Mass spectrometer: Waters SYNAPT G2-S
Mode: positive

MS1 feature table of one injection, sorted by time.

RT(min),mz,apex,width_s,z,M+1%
10.43,329.008,1.4e3,7,-,-
10.43,785.311,1.4e3,7,1,34
10.43,176.984,1.2e3,6,-,-
10.43,352.986,9.1e2,7,-,-
10.43,769.337,8.7e2,7,1,48
10.48,350.258,2.1e3,24,-,-
10.48,140.990,4.9e2,47,-,-
10.52,345.206,4.8e2,5,-,-
10.53,252.122,1.6e3,5,-,-
10.53,273.168,7.1e2,31,-,-
10.55,214.123,3.5e3,5,-,-
10.55,230.889,5.3e2,8,-,-
10.55,623.409,4.8e2,9,2,76
10.57,311.185,5.8e2,3,-,-
10.57,278.097,5.6e2,7,-,-
10.57,557.366,5.5e2,9,2,64
10.57,601.396,5.2e2,9,-,-
10.59,84.953,1.0e3,40,-,-
10.59,579.381,7.1e2,6,-,-
10.61,285.205,1.1e3,5,-,-
10.61,507.215,1.1e3,4,-,-
10.61,535.350,5.6e2,8,2,74
10.62,228.266,6.0e2,6,-,-
10.62,87.998,5.4e2,10,-,-
10.64,329.233,2.6e3,5,1,12
10.64,523.190,8.6e2,6,-,-
10.64,184.881,6.8e2,24,-,-
10.66,189.159,6.2e2,7,-,-
10.68,372.316,2.3e4,7,1,25
10.68,304.302,2.4e3,6,-,-
10.68,268.263,2.3e3,7,-,-
10.68,409.290,2.1e3,8,-,-
10.68,393.316,1.5e3,7,-,-
10.68,371.332,1.1e3,8,-,-
10.68,241.882,8.5e2,108,-,-
10.68,316.323,7.3e2,8,-,-
10.68,72.930,6.9e2,72,-,-
10.72,272.297,1.1e3,12,-,-
10.72,258.279,1.1e3,8,-,-
10.75,141.953,9.3e2,121,-,-
